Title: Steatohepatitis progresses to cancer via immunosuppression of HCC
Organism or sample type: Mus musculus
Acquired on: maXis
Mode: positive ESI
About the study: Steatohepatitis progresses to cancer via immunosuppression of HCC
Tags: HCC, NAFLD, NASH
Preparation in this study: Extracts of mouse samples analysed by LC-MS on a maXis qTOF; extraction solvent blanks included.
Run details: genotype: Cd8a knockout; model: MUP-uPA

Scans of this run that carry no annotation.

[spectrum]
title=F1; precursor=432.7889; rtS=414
133.1043 → 6
135.1170 → 8
147.1179 → 8
229.1969 → 6
357.2826 → 100
358.2834 → 21
394.2706 → 7
395.2274 → 18
396.2332 → 9
403.2711 → 16
403.7715 → 9
412.2761 → 70
412.7770 → 24
413.2406 → 53
414.2382 → 11
421.2802 → 48
421.7853 → 26
431.2509 → 55

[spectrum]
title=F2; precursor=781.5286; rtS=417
173.1336 → 5
243.2123 → 6
261.2257 → 6
300.2928 → 6
307.2648 → 100
308.2692 → 21
339.2683 → 4
357.2820 → 26
375.2919 → 5
389.2382 → 5

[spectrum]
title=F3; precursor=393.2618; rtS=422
121.1077 → 3
147.1170 → 4
150.0994 → 5
159.1215 → 4
161.1434 → 4
196.7835 → 4
219.1320 → 4
261.1888 → 5
263.2375 → 9
308.1675 → 4
333.2443 → 4
346.6674 → 4
373.2652 → 6
375.2591 → 5
391.2456 → 15
391.2818 → 7
391.7604 → 5
393.2605 → 100

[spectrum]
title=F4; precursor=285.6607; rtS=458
112.0201 → 43
125.0091 → 39
149.0185 → 37
172.9568 → 35
184.0737 → 99
190.9646 → 43
192.9582 → 31
206.1268 → 35
209.0478 → 31
228.9779 → 53
240.1004 → 45
254.7227 → 31
256.2633 → 43
269.3089 → 44
271.9055 → 43
277.1007 → 34
277.1554 → 100
280.8568 → 32

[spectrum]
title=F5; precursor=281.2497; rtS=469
83.0878 → 42
97.1009 → 55
104.1084 → 65
107.0839 → 60
109.1030 → 45
112.9922 → 53
123.1202 → 44
131.0033 → 66
136.9354 → 51
147.1198 → 47
151.1141 → 43
154.9453 → 45
172.9493 → 48
184.0764 → 100
198.9725 → 45
228.9771 → 45
240.1012 → 58
263.2402 → 70

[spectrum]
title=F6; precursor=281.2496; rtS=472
83.0848 → 40
97.1010 → 68
104.1049 → 70
111.1176 → 68
136.9304 → 49
140.8350 → 43
154.9427 → 54
157.1258 → 36
163.1479 → 40
165.1290 → 40
172.9522 → 50
175.1492 → 39
181.1594 → 34
184.0761 → 64
190.9650 → 66
245.2283 → 56
246.2308 → 39
263.2382 → 100

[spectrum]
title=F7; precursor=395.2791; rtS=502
103.0759 → 2
123.1111 → 3
189.1294 → 2
192.1594 → 2
217.2112 → 2
263.2060 → 2
275.1714 → 2
277.1555 → 2
347.2465 → 2
348.7638 → 2
350.3389 → 11
351.3525 → 2
352.3592 → 2
374.1738 → 2
377.2979 → 2
393.2631 → 6
393.3506 → 5
395.2801 → 100

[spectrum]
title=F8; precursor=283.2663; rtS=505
81.0697 → 77
88.0370 → 59
95.0870 → 69
97.0642 → 77
99.0780 → 51
136.9336 → 62
149.1335 → 63
153.1288 → 100
158.0475 → 49
163.1473 → 46
167.1444 → 57
171.1389 → 41
193.1394 → 49
195.1762 → 72
243.1419 → 66
247.2463 → 54
265.2547 → 72
266.2596 → 44

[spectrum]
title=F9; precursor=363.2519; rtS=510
95.0478 → 1
97.0079 → 1
119.0866 → 1
121.0998 → 1
131.0849 → 1
149.1426 → 1
179.1745 → 1
204.0988 → 1
239.1844 → 1
247.2171 → 1
250.2095 → 1
285.1004 → 1
285.2472 → 1
299.1549 → 1
312.2490 → 1
319.2370 → 1
326.2704 → 1
363.2516 → 100

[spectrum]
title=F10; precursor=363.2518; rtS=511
81.0485 → 1
83.0823 → 1
86.9921 → 1
135.1205 → 2
147.1184 → 1
149.0239 → 1
149.1377 → 1
150.1158 → 1
163.0599 → 1
177.1318 → 1
219.0642 → 1
301.2251 → 1
326.8738 → 1
344.2707 → 1
345.3311 → 2
361.2318 → 3
361.3215 → 1
363.2510 → 100

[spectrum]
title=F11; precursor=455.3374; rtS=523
85.0288 → 3
97.1078 → 1
104.1077 → 2
115.0383 → 8
133.1033 → 2
134.0277 → 2
184.0713 → 2
313.2780 → 3
335.1949 → 1
363.2922 → 2
420.3228 → 1
435.2968 → 1
437.2883 → 1
452.3764 → 17
453.3343 → 3
453.3787 → 12
453.7927 → 1
455.3365 → 100

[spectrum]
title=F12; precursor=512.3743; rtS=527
104.1070 → 11
184.0747 → 7
223.0511 → 5
230.1392 → 19
293.1831 → 7
311.1913 → 21
312.2001 → 4
329.2023 → 10
341.3110 → 4
348.2455 → 100
348.7464 → 41
349.2477 → 8
385.2286 → 6
509.3765 → 6
510.3923 → 26
512.3782 → 14

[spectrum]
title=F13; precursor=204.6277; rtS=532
82.9799 → 5
83.0841 → 5
93.0703 → 10
107.0874 → 7
123.1183 → 5
131.0014 → 17
149.0154 → 45
167.0232 → 28
184.1090 → 10
193.0741 → 7
193.1201 → 100
202.1026 → 5
202.1206 → 9

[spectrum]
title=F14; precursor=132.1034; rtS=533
86.0963 → 100
132.1011 → 91

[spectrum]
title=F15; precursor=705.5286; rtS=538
351.2529 → 64
352.2562 → 12
361.2526 → 9
377.2680 → 100
378.2713 → 22
525.3837 → 4

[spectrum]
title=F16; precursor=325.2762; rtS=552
85.0608 → 10
93.0696 → 10
95.0826 → 6
107.0863 → 10
108.0896 → 9
123.1179 → 4
125.0925 → 4
149.1329 → 5
153.1297 → 9
205.1912 → 6
232.0843 → 6
277.2205 → 9
306.1778 → 8
308.2666 → 5
309.2859 → 7
325.2722 → 100

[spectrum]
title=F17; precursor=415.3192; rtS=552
83.0897 → 4
107.0855 → 7
110.1033 → 4
123.1188 → 8
152.1474 → 5
165.1684 → 9
179.1433 → 6
245.2298 → 45
263.2397 → 100
264.2468 → 15
281.2508 → 5
289.2100 → 4
337.2755 → 66
338.2778 → 8
355.2836 → 20

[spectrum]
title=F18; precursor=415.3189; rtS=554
81.0677 → 4
95.0859 → 13
121.0993 → 5
133.1034 → 8
135.1168 → 5
137.1392 → 4
165.1570 → 6
175.1482 → 5
245.2302 → 29
246.2337 → 7
263.2383 → 100
264.2385 → 11
337.2725 → 25
338.2778 → 6
355.2890 → 25

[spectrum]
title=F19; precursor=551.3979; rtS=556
81.0700 → 4
131.0044 → 11
149.0110 → 6
184.0771 → 7
206.1295 → 17
243.1492 → 12
319.1947 → 6
337.2055 → 26
355.2167 → 10
374.2613 → 100
374.7627 → 60
375.2651 → 10
393.2331 → 7
551.4002 → 11

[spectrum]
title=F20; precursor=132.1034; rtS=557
86.0966 → 100
91.0573 → 7
132.1051 → 91

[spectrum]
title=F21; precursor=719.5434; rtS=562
365.2681 → 23
366.2725 → 5
368.2602 → 5
374.2606 → 5
377.2683 → 100
378.2719 → 22
545.3972 → 4

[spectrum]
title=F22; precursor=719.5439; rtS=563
365.2695 → 24
368.2619 → 6
374.2617 → 5
377.2683 → 100
378.2727 → 19

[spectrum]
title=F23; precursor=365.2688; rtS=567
81.0693 → 2
93.0696 → 1
95.0857 → 3
121.1024 → 2
363.2900 → 29
365.2687 → 100

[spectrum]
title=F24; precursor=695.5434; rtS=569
353.2686 → 11
362.2603 → 6
365.2685 → 100
366.2710 → 21
527.3963 → 5

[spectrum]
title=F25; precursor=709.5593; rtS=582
353.2679 → 100
354.2704 → 25
363.2647 → 7
363.7711 → 4
379.2841 → 92
380.2856 → 20
528.4067 → 5
541.9115 → 5

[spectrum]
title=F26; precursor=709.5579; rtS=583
353.2684 → 100
354.2715 → 17
363.2657 → 5
379.2839 → 80
380.2883 → 21
381.2909 → 4

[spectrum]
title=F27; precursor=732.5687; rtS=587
376.2752 → 11
376.7783 → 6
379.2840 → 100
380.2869 → 16
554.4230 → 7
554.9249 → 5

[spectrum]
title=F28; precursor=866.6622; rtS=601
142.0278 → 100
369.3545 → 26
370.3574 → 7
510.3721 → 17
512.3902 → 5

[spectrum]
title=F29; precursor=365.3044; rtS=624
363.2895 → 38
365.3048 → 100

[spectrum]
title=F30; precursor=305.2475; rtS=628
81.0597 → 5
91.0531 → 6
95.0852 → 5
96.0909 → 4
105.0707 → 4
109.1081 → 5
149.1297 → 3
175.1461 → 6
177.1303 → 3
189.0991 → 3
220.8486 → 3
241.2072 → 5
244.3065 → 4
261.2565 → 3
262.2137 → 3
263.1674 → 3
303.2240 → 3
305.2450 → 100

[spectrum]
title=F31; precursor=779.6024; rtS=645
184.0756 → 5
381.2992 → 17
421.2949 → 100
422.2982 → 28

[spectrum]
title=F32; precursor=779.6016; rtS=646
381.3002 → 15
421.2946 → 100
422.2982 → 24

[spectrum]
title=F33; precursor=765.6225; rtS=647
184.0756 → 9
381.2997 → 34
382.3021 → 8
407.3151 → 100
408.3178 → 27

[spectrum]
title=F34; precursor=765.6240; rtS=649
184.0761 → 28
185.0753 → 7
340.3242 → 6
379.2883 → 12
381.2990 → 28
382.3016 → 5
407.3144 → 100
408.3177 → 22
409.3220 → 5
761.5826 → 7
762.5960 → 9
763.5446 → 5
763.5876 → 5

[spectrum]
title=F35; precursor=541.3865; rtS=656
118.0874 → 4
133.1011 → 3
142.0269 → 3
149.0763 → 3
163.0754 → 3
184.0773 → 4
219.1394 → 4
262.1596 → 3
318.2208 → 4
415.3352 → 8
503.4159 → 4
523.3728 → 3
523.4341 → 3
525.3865 → 4
527.3953 → 3
538.4005 → 3
539.3745 → 35
541.3885 → 100

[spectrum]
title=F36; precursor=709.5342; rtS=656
123.1191 → 12
283.2666 → 34
284.2657 → 9
340.3232 → 100
341.3247 → 21
342.3255 → 6
366.3388 → 9
705.5338 → 5
706.5239 → 11
707.4517 → 6
707.4963 → 6
709.5323 → 95

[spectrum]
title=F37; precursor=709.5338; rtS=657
123.1198 → 9
184.0736 → 5
277.2107 → 4
283.2645 → 14
284.2727 → 6
340.3231 → 89
341.3240 → 17
366.3309 → 5
544.5000 → 4
705.5162 → 4
706.4410 → 5
706.5286 → 13
707.4752 → 12
709.5361 → 100

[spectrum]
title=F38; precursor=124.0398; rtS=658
83.0630 → 3
124.0403 → 100

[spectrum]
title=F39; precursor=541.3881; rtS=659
142.0281 → 4
149.1005 → 2
161.0604 → 3
191.1122 → 4
217.2066 → 2
262.1533 → 3
263.1589 → 3
264.1706 → 2
279.2332 → 3
290.1873 → 3
503.3986 → 2
521.4213 → 3
522.4003 → 2
524.3892 → 4
538.3818 → 2
539.3722 → 37
539.4531 → 4
541.3873 → 100

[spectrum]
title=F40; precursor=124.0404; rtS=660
115.9681 → 3
124.0404 → 100

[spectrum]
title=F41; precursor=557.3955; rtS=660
81.0687 → 7
132.0475 → 6
159.1202 → 6
197.0852 → 8
261.1297 → 10
279.2697 → 38
280.2730 → 10
350.3069 → 32
351.3081 → 9
355.0666 → 8
427.3382 → 100
428.3388 → 35
429.3375 → 7
539.3931 → 32
540.3905 → 10
541.3809 → 6
554.4188 → 9
555.3930 → 15

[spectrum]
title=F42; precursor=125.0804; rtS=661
84.0540 → 100

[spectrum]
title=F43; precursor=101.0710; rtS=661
100.0770 → 12
101.0724 → 100
101.4354 → 3

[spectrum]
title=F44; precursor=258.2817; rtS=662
85.1010 → 7
135.1169 → 4
191.9987 → 5
212.1063 → 6
256.2679 → 8
258.2833 → 100

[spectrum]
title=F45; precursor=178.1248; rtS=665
91.0557 → 27
95.0871 → 56
119.0535 → 100
120.0838 → 40
138.1018 → 26

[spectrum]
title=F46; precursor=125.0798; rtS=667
80.0494 → 100
96.0440 → 46

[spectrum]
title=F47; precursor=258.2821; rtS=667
83.0849 → 7
161.9792 → 6
189.0871 → 9
241.0990 → 8
243.2002 → 8
246.8858 → 7
258.2833 → 100

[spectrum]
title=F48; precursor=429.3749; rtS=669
111.1164 → 5
120.0812 → 30
121.0841 → 5
137.0963 → 6
146.0294 → 4
165.0925 → 100
166.0893 → 36
167.0965 → 4
205.1285 → 9
427.2972 → 5
429.3723 → 7

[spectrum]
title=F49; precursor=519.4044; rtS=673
109.1012 → 12
119.0881 → 10
133.1031 → 8
147.1201 → 9
149.1318 → 8
166.0920 → 12
223.1692 → 10
277.2176 → 10
297.2540 → 8
324.2733 → 18
361.3165 → 9
405.3001 → 34
499.3889 → 8
501.3986 → 20
503.4111 → 15
516.3818 → 23
517.3836 → 100
519.4003 → 55

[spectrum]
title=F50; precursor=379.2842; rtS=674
149.1360 → 2
151.1473 → 2
363.3126 → 3
377.2073 → 3
377.2697 → 53
377.3484 → 4
379.2826 → 100

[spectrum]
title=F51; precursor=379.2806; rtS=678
123.1084 → 2
149.0997 → 2
187.1219 → 2
315.1231 → 3
361.1694 → 3
377.0927 → 2
377.2203 → 2
377.2671 → 47
377.3119 → 8
379.2812 → 100

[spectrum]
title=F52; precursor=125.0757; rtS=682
78.0323 → 100
108.0130 → 77

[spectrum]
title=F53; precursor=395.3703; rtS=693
81.0704 → 15
86.0950 → 15
109.1036 → 19
139.1468 → 8
147.1221 → 12
157.1029 → 8
159.1164 → 9
160.1367 → 15
161.1316 → 9
165.1658 → 9
173.1383 → 16
199.1538 → 9
201.1631 → 9
301.2865 → 9
352.3307 → 9
393.2996 → 20
393.3381 → 9
395.3659 → 100

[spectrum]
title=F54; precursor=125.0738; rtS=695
122.8531 → 100

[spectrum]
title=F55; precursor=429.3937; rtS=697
81.0682 → 6
109.1015 → 100
110.1027 → 7
127.1120 → 32
164.9902 → 7
194.9969 → 5
197.0124 → 10
198.9943 → 5
229.0046 → 12
265.0723 → 8
266.0767 → 5
279.0841 → 6
393.3777 → 20
394.3784 → 7
411.3792 → 15
427.2520 → 56
427.3071 → 6
427.3594 → 13

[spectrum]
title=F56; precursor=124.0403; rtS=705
123.0842 → 6
124.0405 → 100
124.0899 → 60

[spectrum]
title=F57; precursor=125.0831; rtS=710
78.0314 → 18
83.0605 → 14
84.0450 → 10
125.0826 → 100

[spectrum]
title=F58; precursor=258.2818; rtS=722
101.0440 → 5
107.0290 → 8
145.1503 → 6
200.0959 → 5
212.0819 → 8
239.1192 → 5
258.2783 → 100

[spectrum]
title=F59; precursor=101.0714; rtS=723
98.0092 → 19
101.0716 → 100

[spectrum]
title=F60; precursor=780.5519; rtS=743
125.0035 → 5
184.0752 → 100
185.0760 → 5
780.5531 → 34

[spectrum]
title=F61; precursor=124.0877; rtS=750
83.0573 → 5
124.0887 → 100

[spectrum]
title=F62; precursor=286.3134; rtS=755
85.1007 → 5
86.0999 → 5
244.1470 → 8
275.2652 → 5
284.3000 → 9
286.3128 → 100

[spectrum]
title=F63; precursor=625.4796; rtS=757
115.0888 → 6
159.1130 → 1
233.1515 → 2
247.1734 → 2
259.2070 → 2
318.2127 → 2
346.2467 → 4
357.3156 → 2
365.3186 → 3
366.3065 → 2
383.3324 → 4
399.2857 → 2
587.5038 → 2
622.0312 → 2
622.4653 → 2
623.4163 → 2
623.4639 → 14
625.4805 → 100

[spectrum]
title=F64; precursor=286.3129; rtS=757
222.8469 → 5
243.1253 → 9
257.2479 → 19
267.2102 → 7
284.2970 → 10
284.3350 → 13
286.3129 → 100

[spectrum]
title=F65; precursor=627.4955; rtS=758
115.0884 → 6
346.2543 → 7
625.4820 → 100
625.5516 → 17
627.4934 → 35

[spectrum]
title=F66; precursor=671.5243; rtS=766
107.0910 → 3
157.1210 → 2
162.0958 → 2
207.1368 → 2
234.1617 → 2
263.1611 → 4
264.1664 → 3
307.1901 → 5
354.2632 → 2
364.2772 → 5
367.3087 → 2
373.3031 → 2
667.4969 → 2
668.4938 → 7
669.4321 → 3
669.5070 → 37
669.9418 → 3
671.5234 → 100

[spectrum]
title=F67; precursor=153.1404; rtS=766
128.1035 → 5
153.1399 → 100

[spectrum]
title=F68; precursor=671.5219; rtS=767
189.1389 → 2
207.1405 → 3
221.1193 → 2
248.1694 → 3
263.1664 → 9
277.2164 → 4
303.1964 → 2
307.2584 → 3
364.2653 → 6
438.4961 → 2
668.4901 → 8
669.4203 → 3
669.5094 → 52
671.5224 → 100

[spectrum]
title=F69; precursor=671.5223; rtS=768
263.1648 → 14
264.1694 → 3
307.2575 → 3
347.2539 → 3
364.2622 → 7
667.4827 → 3
668.4968 → 8
669.5062 → 64
671.5249 → 100

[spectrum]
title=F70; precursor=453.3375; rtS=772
85.1029 → 3
95.0838 → 3
123.1118 → 3
126.0099 → 5
187.0391 → 62
188.0186 → 3
188.0409 → 15
189.0437 → 3
196.1722 → 3
201.0924 → 3
205.0500 → 3
220.7527 → 4
248.2129 → 3
366.3839 → 3
411.1892 → 3
451.0664 → 3
451.2616 → 3
453.3316 → 100

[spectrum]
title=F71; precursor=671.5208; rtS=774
194.1302 → 2
207.1362 → 5
263.1633 → 9
274.1971 → 2
347.2527 → 4
364.2634 → 4
668.5068 → 7
668.5911 → 2
669.4095 → 3
669.5069 → 44
671.5234 → 100

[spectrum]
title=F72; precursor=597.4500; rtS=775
131.0876 → 6
165.0470 → 6
179.1814 → 11
193.1080 → 7
193.1566 → 5
250.1058 → 5
290.1883 → 9
310.3425 → 5
311.9208 → 6
457.3645 → 5
569.4451 → 7
576.4842 → 5
577.4888 → 6
594.4909 → 13
595.3831 → 8
595.4429 → 11
595.4922 → 11
597.4501 → 100

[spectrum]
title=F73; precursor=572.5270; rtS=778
252.2695 → 5
254.2889 → 8
264.2681 → 16
265.2737 → 7
270.2766 → 6
282.2830 → 35
283.2867 → 20
298.2779 → 6
300.2940 → 18
429.3479 → 5
536.4998 → 18
537.5009 → 4
554.5106 → 41
555.5178 → 16
569.4204 → 8
570.4398 → 9
570.5323 → 5
572.5228 → 100

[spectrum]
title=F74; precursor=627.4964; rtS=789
115.0848 → 5
149.1350 → 3
227.1787 → 3
343.3424 → 2
346.2462 → 3
357.3092 → 2
365.2962 → 3
383.3320 → 4
401.3376 → 4
549.4800 → 2
559.4639 → 2
585.4638 → 2
609.4874 → 3
624.4695 → 2
625.3808 → 2
625.4814 → 35
625.5463 → 11
627.4951 → 100
